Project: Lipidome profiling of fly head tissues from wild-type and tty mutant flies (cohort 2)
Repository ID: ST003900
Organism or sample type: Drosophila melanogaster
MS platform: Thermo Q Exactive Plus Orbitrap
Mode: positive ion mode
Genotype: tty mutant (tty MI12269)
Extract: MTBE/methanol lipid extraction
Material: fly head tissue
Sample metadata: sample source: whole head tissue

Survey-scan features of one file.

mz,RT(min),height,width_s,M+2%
414.430,11.68,1.1e5,15,-
450.873,11.68,1.1e5,36,-
321.240,11.69,2.2e5,19,-
825.447,11.70,2.7e5,15,-
772.541,11.70,2.4e5,14,-
439.339,11.70,2.1e5,11,-
494.347,11.70,1.5e5,11,-
454.867,11.70,1.5e5,49,-
500.306,11.70,1.0e5,11,-
846.426,11.71,1.5e5,17,-
495.269,11.72,1.1e5,12,-
751.030,11.74,1.5e5,13,-
622.342,11.74,1.0e5,13,-
436.342,11.75,4.6e5,10,-
499.302,11.75,3.4e5,12,-
434.311,11.75,2.5e5,30,-
464.373,11.75,2.4e5,11,-
418.352,11.75,1.7e5,13,-
429.240,11.75,1.5e5,12,-
393.314,11.75,1.3e5,17,-
423.308,11.76,6.1e5,12,-
559.519,11.76,3.5e5,12,-
383.315,11.76,1.5e5,13,-
380.313,11.76,1.1e5,10,-
433.307,11.77,1.7e5,18,-
395.313,11.78,2.2e5,10,-
750.562,11.79,1.8e5,13,-
750.528,11.80,1.9e5,15,-
416.373,11.81,7.2e5,12,-
824.527,11.81,2.4e5,13,-
756.480,11.82,3.7e5,16,14
525.318,11.82,3.0e5,11,-
444.404,11.82,2.8e5,15,-
409.271,11.82,2.8e5,12,-
829.483,11.82,2.2e5,12,-
520.363,11.82,2.1e5,19,-
728.515,11.82,1.5e5,11,-
312.326,11.83,3.8e5,24,-
778.462,11.83,1.6e5,16,-
706.502,11.83,1.1e5,10,-
547.519,11.83,3.5e5,12,-
365.302,11.83,1.2e5,13,-
373.322,11.84,1.8e5,12,-
874.543,11.86,8.6e5,12,14
475.300,11.86,1.1e5,12,-
879.498,11.87,4.9e5,13,-
320.292,11.87,1.6e5,10,-
597.487,11.88,2.8e5,16,-
918.635,11.88,1.3e5,10,-
807.501,11.88,1.2e5,13,-
660.504,11.88,1.1e5,11,-
940.648,11.88,1.0e5,10,-
857.517,11.89,2.4e5,11,-
901.480,11.89,2.0e5,11,17
682.485,11.90,1.3e5,12,-
547.472,11.91,2.4e5,17,-
674.475,11.91,1.4e5,15,-
941.150,11.91,1.1e5,9,-
919.137,11.92,1.4e5,11,-
598.490,11.92,1.4e5,15,-
858.520,11.92,1.2e5,12,-
736.512,11.94,2.2e5,13,-
896.622,11.94,2.0e5,12,-
741.467,11.94,1.3e5,12,-
650.475,11.98,1.3e5,12,-
837.952,11.98,1.1e5,12,-
430.258,11.99,4.2e5,33,-
848.441,11.99,3.8e5,16,-
785.505,11.99,3.3e5,13,-
732.480,11.99,2.2e5,15,-
874.609,11.99,2.1e5,11,-
402.227,11.99,1.4e5,27,-
826.961,12.00,2.0e5,12,-
362.362,12.01,7.8e5,11,-
383.292,12.01,2.9e5,8,-
560.422,12.01,1.2e5,10,-
807.484,12.02,1.1e5,10,-
553.196,12.02,1.1e5,12,-
849.445,12.02,1.8e5,16,-
837.450,12.02,1.2e5,12,-
334.308,12.03,2.4e5,10,-
833.516,12.04,2.2e5,15,-
852.595,12.05,2.2e5,14,-
605.464,12.06,2.5e5,14,-
451.375,12.06,1.1e5,10,-
552.196,12.07,2.9e5,13,-
855.498,12.08,4.5e5,16,-
850.543,12.09,6.2e5,15,15
573.487,12.09,4.9e5,16,27
830.582,12.09,2.5e5,13,-
606.468,12.09,1.0e5,12,-
704.651,12.10,1.7e5,6,-
573.535,12.10,1.3e5,12,-
393.333,12.11,7.8e5,12,-
808.569,12.11,2.3e5,12,-
371.351,12.11,1.9e5,12,-
439.461,12.11,1.5e5,8,-
877.480,12.11,1.5e5,17,-
789.464,12.11,1.1e5,12,-
659.582,12.11,1.0e5,7,-
